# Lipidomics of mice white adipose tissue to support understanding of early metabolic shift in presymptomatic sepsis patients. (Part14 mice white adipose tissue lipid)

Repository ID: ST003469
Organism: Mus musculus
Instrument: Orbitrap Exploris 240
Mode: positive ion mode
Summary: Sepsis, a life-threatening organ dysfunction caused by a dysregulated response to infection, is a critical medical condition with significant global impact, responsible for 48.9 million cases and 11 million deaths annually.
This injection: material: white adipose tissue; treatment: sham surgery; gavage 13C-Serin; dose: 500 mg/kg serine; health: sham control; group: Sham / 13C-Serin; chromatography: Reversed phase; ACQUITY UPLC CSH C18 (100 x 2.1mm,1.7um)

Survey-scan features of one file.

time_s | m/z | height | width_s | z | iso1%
297 | 520.436 | 8.1e5 | 5 | 1 | 32
297 | 576.499 | 7.9e5 | 5 | 1 | 41
297 | 696.484 | 1.7e6 | 5 | 1 | 48
297 | 752.546 | 1.5e6 | 5 | 1 | 51
299 | 468.442 | 2.1e6 | 8 | 1 | 31
299 | 482.457 | 1.6e6 | 14 | 1 | 35
299 | 645.476 | 1.6e6 | 5 | 2 | 88
300 | 423.383 | 4.1e6 | 5 | 1 | 29
300 | 405.373 | 1.7e6 | 5 | 1 | 27
300 | 540.427 | 1.4e6 | 5 | 1 | 32
300 | 426.394 | 1.2e6 | 8 | 1 | 30
300 | 496.473 | 1.2e6 | 5 | 1 | 37
300 | 451.339 | 8.8e5 | 5 | 1 | 29
300 | 445.365 | 7.0e5 | 5 | 1 | 33
301 | 662.511 | 1.1e6 | 30 | - | -
301 | 878.570 | 8.3e5 | 6 | 1 | 66
301 | 618.449 | 7.1e5 | 6 | 1 | 42
302 | 708.554 | 7.4e5 | 7 | 1 | 48
303 | 644.489 | 9.8e5 | 6 | - | -
303 | 466.425 | 3.5e6 | 5 | 1 | 32
303 | 471.381 | 1.6e6 | 6 | 1 | 29
305 | 675.544 | 2.2e6 | 6 | 1 | 49
305 | 433.365 | 1.9e6 | 6 | 1 | 30
305 | 365.341 | 7.3e5 | 5 | 1 | 25
305 | 598.504 | 6.9e5 | 14 | 1 | 43
305 | 411.383 | 5.8e6 | 6 | 1 | 29
305 | 484.473 | 2.4e6 | 5 | 1 | 31
305 | 456.441 | 2.2e6 | 5 | 1 | 29
305 | 594.473 | 1.5e6 | 11 | 1 | 39
305 | 612.520 | 1.1e6 | 12 | 1 | 43
305 | 470.421 | 1.0e6 | 6 | 1 | 30
305 | 470.457 | 9.4e5 | 5 | 1 | 37
305 | 498.452 | 8.5e5 | 6 | 1 | 34
305 | 556.458 | 8.3e5 | 10 | 1 | 38
306 | 566.442 | 2.7e6 | 6 | 1 | 40
306 | 425.363 | 1.7e6 | 7 | 1 | 32
306 | 622.504 | 1.2e6 | 8 | - | -
306 | 447.344 | 1.2e6 | 7 | 1 | 30
306 | 571.397 | 1.1e6 | 5 | 1 | 34
306 | 587.371 | 6.8e5 | 6 | 1 | 41
307 | 512.467 | 8.5e5 | 7 | 1 | 34
307 | 517.423 | 7.6e5 | 5 | 1 | 37
307 | 477.430 | 7.2e5 | 6 | - | -
307 | 505.423 | 7.2e5 | 6 | 1 | 37
308 | 435.384 | 9.5e5 | 17 | 1 | 28
308 | 656.525 | 7.8e5 | 5 | 1 | 52
309 | 596.489 | 3.1e6 | 5 | 1 | 38
309 | 628.494 | 2.0e6 | 5 | 1 | 46
309 | 633.449 | 1.7e6 | 5 | 1 | 43
309 | 684.556 | 9.8e5 | 5 | 1 | 46
309 | 686.511 | 7.9e5 | 19 | 1 | 47
309 | 750.540 | 7.2e5 | 9 | - | -
309 | 624.520 | 5.4e6 | 5 | 1 | 45
309 | 573.413 | 2.9e6 | 5 | 1 | 37
309 | 610.504 | 1.5e6 | 6 | - | -
309 | 325.237 | 1.5e6 | 5 | 1 | 20
309 | 589.387 | 1.0e6 | 5 | 1 | 40
309 | 582.473 | 6.9e5 | 6 | 1 | 46
310 | 778.538 | 1.9e6 | 6 | 1 | 46
310 | 604.494 | 1.9e6 | 5 | 1 | 38
310 | 609.449 | 1.4e6 | 5 | 1 | 46
310 | 660.556 | 1.1e6 | 5 | 1 | 41
310 | 632.525 | 8.7e5 | 5 | 1 | 44
310 | 900.560 | 7.6e5 | 5 | 1 | 62
311 | 383.331 | 3.6e6 | 5 | 1 | 31
311 | 672.454 | 7.7e5 | 14 | 1 | 47
312 | 740.550 | 1.6e6 | 15 | 1 | 21
312 | 788.557 | 1.4e6 | 7 | 1 | 53
312 | 559.433 | 7.0e5 | 9 | 1 | 39
312 | 678.507 | 3.0e6 | 7 | 1 | 40
312 | 650.471 | 7.0e5 | 7 | 1 | 51
314 | 620.489 | 8.9e5 | 5 | 1 | 38
314 | 575.429 | 7.3e5 | 6 | 1 | 38
314 | 480.441 | 1.0e6 | 10 | - | -
315 | 463.339 | 1.5e6 | 6 | 1 | 31
316 | 487.355 | 4.5e6 | 6 | 1 | 35
316 | 492.441 | 1.9e6 | 5 | 1 | 34
316 | 428.410 | 1.9e6 | 6 | 1 | 31
316 | 201.112 | 1.3e6 | 5 | 1 | 13
316 | 686.182 | 1.1e6 | 5 | 1 | 68
316 | 479.313 | 8.4e5 | 6 | 1 | 22
316 | 237.185 | 2.3e6 | 5 | 1 | 12
316 | 615.459 | 7.5e5 | 7 | - | -
317 | 498.416 | 1.7e6 | 7 | 1 | 38
318 | 380.331 | 2.3e6 | 5 | 1 | 29
318 | 503.371 | 9.1e5 | 6 | 1 | 36
318 | 666.566 | 7.1e5 | 7 | 1 | 52
318 | 452.410 | 1.9e6 | 9 | 1 | 28
318 | 804.226 | 7.5e5 | 5 | 1 | 82
318 | 783.110 | 6.8e5 | 5 | - | -
319 | 701.559 | 2.3e6 | 7 | 1 | 45
319 | 790.212 | 1.9e6 | 5 | 1 | 79
319 | 526.449 | 8.3e5 | 8 | 1 | 39
320 | 462.147 | 1.6e6 | 7 | 1 | 36
320 | 445.120 | 9.4e5 | 10 | 1 | 42
320 | 644.491 | 7.5e5 | 7 | 1 | 41
320 | 790.559 | 7.0e5 | 7 | 1 | 50
321 | 804.554 | 5.5e6 | 9 | 1 | 51
321 | 705.555 | 1.9e6 | 6 | 1 | 43
321 | 782.593 | 7.7e5 | 6 | 1 | 43
322 | 489.355 | 9.5e5 | 10 | 1 | 31
322 | 229.143 | 8.8e5 | 7 | 1 | 13
322 | 484.401 | 8.6e5 | 7 | 1 | 37
323 | 716.521 | 7.3e5 | 7 | 1 | 47
323 | 612.520 | 7.1e5 | 7 | 1 | 45
324 | 570.474 | 1.0e6 | 5 | 1 | 37
324 | 500.467 | 3.1e6 | 5 | 1 | 35
324 | 752.538 | 6.9e5 | 5 | 1 | 55
325 | 704.523 | 2.8e6 | 11 | 1 | 38
325 | 608.489 | 2.6e6 | 6 | 1 | 40
325 | 664.551 | 2.0e6 | 5 | 1 | 40
325 | 784.585 | 1.7e6 | 6 | 1 | 50
325 | 593.158 | 1.5e6 | 6 | 1 | 55
325 | 706.481 | 1.3e6 | 6 | 1 | 43
325 | 698.274 | 1.3e6 | 5 | 1 | 60
325 | 648.520 | 1.0e6 | 7 | 1 | 50
325 | 636.520 | 9.3e5 | 7 | - | -
325 | 724.529 | 9.2e5 | 7 | 1 | 52
325 | 613.444 | 9.2e5 | 5 | 1 | 40
325 | 522.449 | 7.1e5 | 5 | 1 | 32
326 | 626.536 | 2.6e6 | 8 | 1 | 42
326 | 752.580 | 2.1e6 | 7 | 1 | 48
326 | 688.527 | 1.7e6 | 28 | 1 | 44
326 | 684.454 | 1.6e6 | 5 | 1 | 57
326 | 912.197 | 9.9e5 | 6 | 1 | 90
326 | 611.365 | 9.5e5 | 5 | 1 | 52
326 | 650.537 | 9.2e5 | 9 | - | -
326 | 594.473 | 8.7e5 | 6 | - | -
327 | 728.522 | 9.5e5 | 12 | 1 | 50
327 | 672.520 | 7.7e5 | 6 | 1 | 46
328 | 620.489 | 1.2e6 | 5 | 1 | 49
328 | 544.473 | 1.0e6 | 9 | 1 | 46
328 | 798.564 | 7.9e5 | 7 | 1 | 49
328 | 676.554 | 6.8e5 | 7 | - | -
328 | 780.554 | 4.1e6 | 7 | 1 | 49
328 | 592.457 | 1.3e6 | 7 | 1 | 35
329 | 449.399 | 1.5e6 | 6 | 1 | 28
329 | 690.567 | 7.8e5 | 6 | 1 | 50
329 | 617.478 | 7.7e5 | 5 | 1 | 40
329 | 788.557 | 7.3e5 | 9 | - | -
330 | 604.494 | 2.9e6 | 5 | 1 | 42
330 | 609.449 | 2.4e6 | 5 | 1 | 44
330 | 361.274 | 1.0e6 | 5 | 1 | 21
330 | 666.566 | 1.0e6 | 9 | 1 | 50
330 | 660.556 | 9.9e5 | 5 | 1 | 49
331 | 859.533 | 1.9e6 | 5 | 1 | 48
331 | 632.525 | 1.3e6 | 5 | 1 | 38
331 | 475.415 | 1.2e6 | 5 | 1 | 37
331 | 599.504 | 1.2e6 | 6 | 1 | 41
331 | 837.620 | 1.1e6 | 7 | 1 | 51
331 | 881.515 | 8.2e5 | 6 | 1 | 53
331 | 548.504 | 6.7e5 | 6 | 1 | 41
332 | 714.542 | 2.0e6 | 20 | - | -
332 | 572.487 | 7.2e5 | 5 | 1 | 46
333 | 554.442 | 4.2e6 | 8 | 1 | 36
333 | 762.180 | 3.5e6 | 5 | 1 | 68
333 | 814.596 | 1.5e6 | 6 | 1 | 58
333 | 638.535 | 1.4e6 | 18 | 1 | 49
333 | 644.464 | 9.5e5 | 10 | - | -
333 | 790.212 | 9.1e5 | 6 | 1 | 65
333 | 454.426 | 7.8e5 | 18 | - | -
333 | 517.903 | 2.6e6 | 6 | 2 | 67
333 | 776.558 | 2.2e6 | 11 | 1 | 57
333 | 459.381 | 1.1e6 | 7 | 1 | 33
333 | 559.397 | 1.1e6 | 7 | - | -
333 | 818.242 | 7.9e5 | 5 | 1 | 75
333 | 423.383 | 7.8e5 | 9 | 1 | 31
333 | 575.371 | 7.0e5 | 8 | 1 | 42
334 | 1034.798 | 1.0e6 | 5 | 1 | 58
335 | 764.558 | 3.5e6 | 14 | 1 | 54
335 | 715.546 | 9.3e5 | 20 | - | -
335 | 425.399 | 9.1e5 | 14 | 1 | 33
336 | 716.465 | 7.1e5 | 7 | 1 | 38
337 | 465.355 | 2.9e6 | 5 | 1 | 26
337 | 675.460 | 1.6e6 | 5 | 1 | 48
337 | 383.352 | 1.4e6 | 6 | 1 | 28
337 | 443.373 | 1.2e6 | 6 | 1 | 23
337 | 481.329 | 1.1e6 | 5 | 1 | 27
337 | 691.434 | 7.4e5 | 5 | 1 | 45
337 | 575.429 | 7.1e5 | 6 | 1 | 34
337 | 460.401 | 7.0e5 | 5 | 1 | 39
337 | 726.570 | 2.5e6 | 5 | 1 | 58
337 | 341.305 | 2.1e6 | 6 | 1 | 27
337 | 698.536 | 1.5e6 | 6 | 1 | 54
337 | 570.474 | 1.4e6 | 7 | 1 | 40
337 | 471.381 | 1.3e6 | 5 | 1 | 27
338 | 466.426 | 2.3e6 | 6 | 1 | 32
338 | 522.488 | 1.4e6 | 6 | 1 | 38
338 | 211.206 | 1.3e6 | 8 | 1 | 16
338 | 706.537 | 1.1e6 | 7 | 1 | 40
338 | 469.389 | 8.6e5 | 10 | 1 | 28
338 | 544.473 | 7.6e5 | 5 | 1 | 40
339 | 485.397 | 1.8e6 | 5 | 1 | 21
339 | 463.415 | 1.4e6 | 6 | 1 | 39
339 | 491.371 | 1.2e6 | 12 | 1 | 34
339 | 536.504 | 2.8e6 | 5 | 1 | 40
339 | 508.473 | 2.8e6 | 6 | 1 | 39
339 | 774.565 | 1.8e6 | 7 | 1 | 55
339 | 913.198 | 1.4e6 | 7 | 1 | 82
339 | 381.336 | 1.3e6 | 10 | 1 | 30
339 | 638.499 | 7.5e5 | 9 | 1 | 44
340 | 912.197 | 1.4e6 | 7 | - | -
340 | 625.520 | 1.3e6 | 7 | - | -
340 | 367.336 | 1.3e6 | 4 | 1 | 25
340 | 492.441 | 1.1e6 | 10 | 1 | 38
341 | 885.549 | 1.9e6 | 6 | 1 | 51
341 | 519.438 | 1.1e6 | 5 | 1 | 31
341 | 479.446 | 9.9e5 | 5 | - | -
341 | 907.531 | 8.4e5 | 7 | 1 | 48
342 | 486.417 | 1.2e6 | 12 | 1 | 38
342 | 698.499 | 1.2e6 | 5 | 1 | 44
342 | 367.321 | 9.0e5 | 13 | 1 | 22
342 | 852.556 | 7.4e5 | 7 | 1 | 46
343 | 664.551 | 2.7e6 | 6 | 1 | 44
343 | 762.506 | 2.3e6 | 6 | 1 | 48
343 | 514.447 | 1.0e6 | 10 | 1 | 37
343 | 754.565 | 8.1e5 | 5 | 1 | 54
343 | 856.585 | 6.8e5 | 7 | 1 | 64
343 | 608.489 | 3.8e6 | 5 | 1 | 37
343 | 636.520 | 2.1e6 | 7 | 1 | 48
343 | 601.444 | 8.1e5 | 5 | - | -
344 | 559.397 | 6.1e6 | 6 | 1 | 40
344 | 596.489 | 4.9e6 | 5 | 1 | 38
344 | 575.371 | 4.7e6 | 5 | 1 | 36
344 | 742.538 | 1.5e6 | 7 | 1 | 47
344 | 613.444 | 1.0e6 | 5 | 1 | 40
344 | 750.544 | 9.5e5 | 21 | 1 | 48
345 | 610.504 | 4.9e6 | 6 | 1 | 39
345 | 688.527 | 2.1e6 | 9 | 1 | 38
345 | 742.245 | 2.0e6 | 5 | 1 | 68
345 | 676.524 | 8.3e5 | 22 | 1 | 41
345 | 475.415 | 7.9e5 | 10 | - | -
345 | 837.199 | 1.0e6 | 5 | 1 | 72
346 | 836.199 | 1.0e6 | 6 | - | -
346 | 437.399 | 7.6e5 | 14 | - | -
347 | 804.553 | 8.7e5 | 8 | - | -
348 | 464.418 | 7.5e5 | 8 | 1 | 19
349 | 480.442 | 4.2e6 | 5 | 1 | 32
349 | 485.397 | 2.0e6 | 7 | 1 | 36
349 | 522.488 | 1.5e6 | 9 | 1 | 39
349 | 629.476 | 9.5e5 | 7 | 1 | 38
349 | 912.197 | 2.5e6 | 6 | 1 | 86
349 | 536.504 | 2.3e6 | 7 | 1 | 34
349 | 968.260 | 1.1e6 | 5 | 1 | 83
349 | 225.221 | 1.0e6 | 9 | 1 | 18
349 | 732.497 | 9.7e5 | 7 | 1 | 49
349 | 501.371 | 8.3e5 | 7 | 1 | 36
350 | 689.560 | 6.0e6 | 7 | 1 | 49
350 | 764.582 | 3.0e6 | 13 | 1 | 48
350 | 508.473 | 2.6e6 | 7 | 1 | 37
350 | 682.481 | 2.1e6 | 7 | 1 | 50
350 | 570.474 | 9.7e5 | 7 | 1 | 42
350 | 940.229 | 7.9e5 | 5 | 1 | 89
350 | 482.457 | 6.8e5 | 39 | - | -
350 | 487.376 | 6.7e5 | 5 | 1 | 30
351 | 648.520 | 9.1e5 | 8 | - | -
351 | 433.404 | 9.0e5 | 13 | - | -
351 | 840.612 | 7.8e5 | 12 | - | -
351 | 510.453 | 7.7e5 | 7 | 1 | 37
351 | 538.483 | 7.5e5 | 6 | 1 | 32
351 | 653.477 | 7.3e5 | 9 | 1 | 43
352 | 405.373 | 1.9e6 | 6 | 1 | 32
352 | 371.101 | 1.1e6 | 7 | 1 | 27
352 | 672.517 | 9.9e5 | 10 | - | -
352 | 670.480 | 9.6e5 | 5 | 1 | 36
353 | 596.489 | 3.7e6 | 6 | 1 | 41
353 | 652.551 | 2.8e6 | 8 | 1 | 42
353 | 601.444 | 1.6e6 | 5 | 1 | 40
353 | 325.237 | 8.9e5 | 5 | - | -
354 | 556.530 | 4.6e6 | 7 | 1 | 37
354 | 497.457 | 3.5e6 | 5 | 1 | 32
354 | 461.436 | 2.4e6 | 6 | 1 | 33
354 | 514.483 | 5.4e6 | 5 | 1 | 34
354 | 535.412 | 4.3e6 | 7 | 1 | 32
354 | 662.511 | 1.4e6 | 7 | 1 | 39
354 | 540.499 | 9.9e5 | 5 | 1 | 44
354 | 555.509 | 7.3e5 | 7 | 1 | 35
355 | 792.554 | 2.0e6 | 7 | 1 | 58
355 | 712.526 | 1.5e6 | 8 | 1 | 48
355 | 368.389 | 1.2e6 | 6 | 1 | 29
355 | 459.420 | 1.1e6 | 10 | 1 | 38
355 | 451.415 | 9.3e5 | 6 | 1 | 34
355 | 719.572 | 8.7e5 | 6 | 1 | 50
355 | 1015.888 | 7.5e5 | 5 | 1 | 70
356 | 726.567 | 3.7e6 | 5 | 1 | 56
356 | 675.460 | 2.8e6 | 5 | 1 | 45
357 | 752.559 | 4.7e6 | 9 | 1 | 45
357 | 698.536 | 2.6e6 | 5 | 1 | 44
357 | 692.522 | 2.0e6 | 8 | 1 | 48
357 | 691.434 | 1.1e6 | 6 | 1 | 55
358 | 762.180 | 2.5e6 | 6 | 1 | 70
359 | 463.415 | 2.5e6 | 11 | 1 | 31
359 | 445.404 | 1.1e6 | 11 | 1 | 33
360 | 593.158 | 9.6e5 | 5 | 1 | 61
360 | 734.512 | 8.5e5 | 7 | 1 | 40
360 | 664.553 | 8.3e5 | 5 | - | -
361 | 678.567 | 3.2e6 | 7 | 1 | 47
361 | 627.460 | 1.6e6 | 6 | 1 | 40
361 | 503.371 | 9.7e5 | 9 | 1 | 42
361 | 498.416 | 8.2e5 | 9 | - | -
361 | 243.159 | 7.8e5 | 9 | - | -
362 | 622.505 | 4.5e6 | 7 | 1 | 44
362 | 674.536 | 2.7e6 | 6 | 1 | 45
362 | 650.536 | 2.2e6 | 7 | 1 | 44
362 | 688.554 | 7.3e5 | 4 | - | -
362 | 603.460 | 6.8e5 | 11 | 1 | 36
362 | 702.570 | 3.7e6 | 5 | 1 | 46
362 | 651.460 | 2.1e6 | 6 | 1 | 51
362 | 667.434 | 9.5e5 | 6 | 1 | 51
363 | 598.503 | 1.1e6 | 11 | 1 | 43
363 | 670.479 | 9.4e5 | 7 | 1 | 34
363 | 902.575 | 9.0e5 | 7 | 1 | 55
364 | 480.441 | 3.1e6 | 7 | 1 | 33
364 | 536.504 | 1.5e6 | 10 | 1 | 40
364 | 485.397 | 1.3e6 | 7 | 1 | 33
364 | 499.413 | 1.1e6 | 7 | 1 | 37
364 | 225.221 | 9.5e5 | 6 | 1 | 23
364 | 778.575 | 6.8e5 | 8 | 1 | 48
364 | 788.522 | 2.5e6 | 7 | 1 | 55
364 | 508.473 | 1.8e6 | 9 | 1 | 37
364 | 522.488 | 1.6e6 | 9 | 1 | 45
364 | 828.552 | 8.4e5 | 7 | 1 | 57
364 | 654.566 | 7.5e5 | 9 | - | -
366 | 688.526 | 2.6e6 | 8 | 1 | 41
366 | 580.458 | 2.1e6 | 7 | 1 | 36
366 | 702.214 | 2.0e6 | 7 | 1 | 59
366 | 790.596 | 1.6e6 | 4 | - | -
366 | 856.585 | 1.3e6 | 8 | 1 | 51
366 | 685.187 | 1.2e6 | 5 | 1 | 67
366 | 478.434 | 8.2e5 | 8 | - | -
366 | 784.585 | 1.6e6 | 7 | 1 | 48
366 | 494.457 | 1.5e6 | 8 | - | -
366 | 704.581 | 9.5e5 | 10 | - | -
367 | 640.493 | 9.8e5 | 6 | 1 | 42
367 | 818.569 | 7.5e5 | 8 | - | -
368 | 734.570 | 3.1e6 | 10 | 1 | 44
368 | 738.506 | 2.4e6 | 6 | 1 | 43
368 | 601.444 | 2.2e6 | 6 | 1 | 38
368 | 631.493 | 1.4e6 | 6 | 1 | 41
368 | 645.448 | 9.7e5 | 7 | 1 | 46
368 | 617.418 | 7.3e5 | 6 | - | -
368 | 596.489 | 6.2e6 | 10 | 1 | 39
368 | 851.336 | 1.5e6 | 6 | - | -
368 | 774.565 | 9.7e5 | 8 | 1 | 67
369 | 202.078 | 6.1e6 | 7 | 1 | 12
369 | 892.299 | 4.0e6 | 6 | 1 | 82
369 | 871.180 | 3.6e6 | 6 | 1 | 79
369 | 652.551 | 2.9e6 | 8 | 1 | 46
369 | 355.070 | 2.0e6 | 5 | 1 | 27
369 | 851.166 | 1.9e6 | 5 | - | -
369 | 203.086 | 1.6e6 | 6 | - | -
369 | 851.634 | 1.6e6 | 6 | 2 | 103
369 | 299.062 | 1.4e6 | 6 | 1 | 29
369 | 325.238 | 9.7e5 | 5 | - | -
369 | 864.266 | 8.2e5 | 5 | - | -
369 | 865.268 | 7.6e5 | 5 | 1 | 69
369 | 268.979 | 7.1e5 | 6 | - | -
369 | 426.322 | 6.8e5 | 6 | 2 | 81
369 | 411.383 | 3.0e6 | 6 | 1 | 33
369 | 815.213 | 2.9e6 | 5 | 1 | 70
369 | 680.583 | 2.5e6 | 7 | 1 | 47
369 | 851.360 | 2.0e6 | 5 | - | -
369 | 832.585 | 1.8e6 | 9 | 1 | 74
369 | 891.277 | 1.8e6 | 7 | - | -
369 | 857.200 | 1.4e6 | 5 | 1 | 84
369 | 856.206 | 1.3e6 | 5 | - | -
369 | 359.028 | 9.5e5 | 7 | 1 | 39
369 | 788.560 | 9.2e5 | 19 | 1 | 59
369 | 612.519 | 7.7e5 | 6 | - | -
369 | 853.356 | 7.5e5 | 4 | - | -
369 | 433.365 | 7.1e5 | 5 | - | -
370 | 629.476 | 1.9e6 | 7 | 1 | 41
370 | 877.262 | 1.4e6 | 6 | - | -
370 | 640.551 | 7.5e5 | 9 | - | -
371 | 571.477 | 6.8e5 | 4 | - | -
373 | 718.538 | 5.2e6 | 7 | - | -
373 | 573.413 | 5.3e6 | 7 | 1 | 36
373 | 589.387 | 3.5e6 | 6 | 1 | 37
373 | 634.504 | 1.7e6 | 6 | 1 | 41
373 | 672.520 | 1.2e6 | 5 | 1 | 56
373 | 742.479 | 9.1e5 | 6 | 1 | 41
373 | 705.584 | 6.9e5 | 13 | - | -
374 | 610.505 | 1.9e6 | 10 | 1 | 46
374 | 708.496 | 1.4e6 | 9 | 1 | 50
374 | 461.435 | 1.0e6 | 5 | 1 | 36
375 | 626.216 | 2.6e6 | 6 | 1 | 58
375 | 648.520 | 2.5e6 | 8 | 1 | 42
375 | 653.476 | 9.3e5 | 8 | 1 | 36
375 | 496.437 | 7.0e5 | 5 | 1 | 37
376 | 582.473 | 3.0e6 | 6 | 1 | 38
376 | 449.399 | 1.3e6 | 7 | 1 | 34
376 | 435.382 | 8.2e5 | 6 | 1 | 31
377 | 395.388 | 2.4e6 | 6 | 1 | 33
377 | 751.584 | 1.1e6 | 6 | 1 | 38
377 | 413.400 | 8.1e5 | 6 | 1 | 32
377 | 508.437 | 6.9e5 | 7 | 1 | 41
378 | 685.187 | 2.8e6 | 6 | - | -
378 | 686.188 | 2.1e6 | 6 | 1 | 68
378 | 730.245 | 1.5e6 | 6 | 1 | 75
379 | 595.137 | 2.5e6 | 6 | 1 | 55
